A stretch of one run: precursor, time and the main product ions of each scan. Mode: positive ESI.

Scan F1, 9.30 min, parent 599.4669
high [25-100%]: [599.4684]
mid [5-25%]: [597.4520, 583.4666, 558.0054, 487.3708, 473.3656, 444.1478, 412.3802, 399.2786, 334.2482, 316.1947, 308.2645, 224.1799, 213.9309, 175.1427, 169.1524, 144.0416, 136.1188]

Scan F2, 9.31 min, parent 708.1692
high [25-100%]: [708.1688]
mid [5-25%]: [361.0217, 360.0605, 360.0267, 359.0686, 359.0253, 358.0706, 357.0676, 355.0717, 305.0208, 301.0552, 299.0615, 286.9992, 227.0482, 225.0638, 224.0739, 201.0880, 167.0545]

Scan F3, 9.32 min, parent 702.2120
high [25-100%]: [359.0280, 356.0718, 355.0704, 303.0195, 299.0616, 285.0087, 225.0405, 223.0649]
mid [5-25%]: [429.0878, 373.0805, 371.1017, 361.0264, 360.0285, 357.0652, 341.0197, 281.0473, 168.0548, 167.0542]

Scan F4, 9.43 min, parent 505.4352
high [25-100%]: [505.4337, 503.5316, 361.3648, 360.3633]
mid [5-25%]: [503.3486, 459.4511, 423.1364, 406.3870, 363.1923, 346.4100, 346.3449, 346.3101, 297.2133, 180.1812, 148.1181, 124.1185, 117.0730, 105.0353]

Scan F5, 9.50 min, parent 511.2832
high [25-100%]: [218.1184, 142.9386]
mid [5-25%]: [496.3919, 440.1964, 286.8077, 207.1814, 180.1019, 160.9517, 147.1228, 144.9319, 125.0913, 111.0913]

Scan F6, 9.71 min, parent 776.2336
high [25-100%]: [371.1009, 359.0287, 356.0711, 355.0688, 299.0611, 223.0637]
mid [5-25%]: [445.1209, 430.0921, 429.0872, 373.0796, 360.0274, 357.0658, 341.0180, 300.0637, 285.0082, 281.0500, 225.0416, 167.0558]

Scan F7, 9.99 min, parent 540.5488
high [25-100%]: [540.5522]
low [0-5%]: [521.5140, 422.0060, 416.2861, 375.0453, 309.2833, 282.2856, 254.2475, 237.2286, 193.0748, 184.9520, 184.8883, 179.9016, 176.0699, 171.1387, 162.9142, 119.0870, 81.0703]

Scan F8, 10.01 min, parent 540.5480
high [25-100%]: [540.5486]
low [0-5%]: [538.5345, 538.3325, 538.2637, 507.7699, 495.2048, 452.3568, 301.9413, 299.0601, 263.2598, 245.2305, 237.2393, 184.8878, 173.0659, 149.1039, 139.0372]

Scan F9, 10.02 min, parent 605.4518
high [25-100%]: [605.4510]
mid [5-25%]: [603.4167, 588.5453, 402.1312, 356.1932, 335.1818, 325.2056, 324.2059, 280.1093, 279.1136, 271.1177, 268.1354, 267.1299, 223.0531, 203.1809, 173.0517, 158.9823, 97.0637]

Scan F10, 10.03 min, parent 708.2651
high [25-100%]: [669.2334, 668.2423, 667.2388]
mid [5-25%]: [708.2615, 687.2518, 686.2458, 685.2459, 671.2225, 670.2400, 651.2080, 433.1190]

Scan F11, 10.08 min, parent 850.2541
high [25-100%]: [371.0994, 359.0282, 356.0687, 355.0703, 299.0635]
mid [5-25%]: [445.1177, 429.0871, 373.0844, 361.0256, 360.0315, 357.0683, 341.0201, 300.0585, 285.0102, 281.0505, 225.0427, 223.0627, 167.0539]

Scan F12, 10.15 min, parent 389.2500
high [25-100%]: [389.2496]
mid [5-25%]: [387.2747, 387.2332, 223.0663, 212.0943, 197.1114, 184.8918, 179.1024, 155.0441, 131.0860, 107.9654]
low [0-5%]: [287.1472, 221.8895]

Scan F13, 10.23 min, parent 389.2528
high [25-100%]: [389.2520, 387.2404]
mid [5-25%]: [387.2766, 387.1962, 342.2002, 333.2776, 306.1750, 230.0509, 213.1611, 189.0898, 163.0562, 97.0745]

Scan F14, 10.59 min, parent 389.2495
high [25-100%]: [389.2517, 387.2341]
mid [5-25%]: [369.1452, 329.2165, 268.0237, 223.0643, 221.1110, 176.0846, 134.0183]
low [0-5%]: [386.2462, 292.1218, 189.9702]

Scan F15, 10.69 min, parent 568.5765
high [25-100%]: [568.5813]
mid [5-25%]: [566.5610, 566.4531, 565.4712, 565.3342, 507.3222, 430.0388, 390.1938, 360.8759, 310.3134, 300.2913, 284.8123, 282.2818, 251.9482, 251.1398, 169.9805]
low [0-5%]: [566.6198, 175.0352]

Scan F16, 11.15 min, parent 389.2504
high [25-100%]: [389.2517, 387.2295]
mid [5-25%]: [387.3911, 387.2703, 387.1976, 370.1839, 302.1225, 187.1551]

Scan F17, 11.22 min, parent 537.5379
high [25-100%]: [282.2777]
mid [5-25%]: [299.3086, 283.2821, 281.2973]

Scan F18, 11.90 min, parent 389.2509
high [25-100%]: [389.2509]
mid [5-25%]: [387.2734, 387.2347, 273.1274, 160.0424]
low [0-5%]: [329.2081, 279.0979, 258.3126, 257.1529, 209.0915, 174.1263]

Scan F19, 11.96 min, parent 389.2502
high [25-100%]: [389.2498]
mid [5-25%]: [387.2337, 370.2969, 200.0318, 149.0275, 104.9898, 82.9455]
low [0-5%]: [289.1180, 175.0079]

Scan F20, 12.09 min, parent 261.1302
high [25-100%]: [261.1301]
mid [5-25%]: [220.2066, 218.1373, 218.1121, 189.0914, 187.1097, 186.1013, 172.1140, 161.1044, 147.0797]
low [0-5%]: [214.1025, 179.1069, 163.1183, 162.0988, 135.0824, 125.0961, 107.0482, 93.0464]

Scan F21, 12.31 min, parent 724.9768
high [25-100%]: [703.9628, 701.9623]
mid [5-25%]: [713.9470, 711.9552, 704.9640, 702.9609, 685.9589, 683.9497, 681.9530, 663.9509, 639.9474, 582.0106]
low [0-5%]: [602.0143]

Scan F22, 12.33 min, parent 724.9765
high [25-100%]: [703.9591, 701.9592, 683.9514]
mid [5-25%]: [713.9587, 711.9586, 702.9639, 685.9481, 681.9495, 602.0230, 582.0123]
low [0-5%]: [684.9573]

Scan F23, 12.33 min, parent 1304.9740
high [25-100%]: [1304.9713, 703.9589, 701.9616]
mid [5-25%]: [711.9573, 702.9623, 685.9517, 683.9525]
low [0-5%]: [713.9659, 712.9570, 704.9628]

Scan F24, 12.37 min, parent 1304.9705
high [25-100%]: [703.9595, 701.9609]
mid [5-25%]: [1304.9756, 711.9579, 704.9567, 702.9656, 685.9555, 683.9526]
low [0-5%]: [713.9554]

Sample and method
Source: Mus musculus
Acquired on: impact
Health: healthy
Extract: methanol-water (1:1)
Method: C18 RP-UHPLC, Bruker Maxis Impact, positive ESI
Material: caecum tissue
Study: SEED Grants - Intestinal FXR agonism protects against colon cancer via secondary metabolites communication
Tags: SEED Grants, Mouse, GNPS, Metabolomics
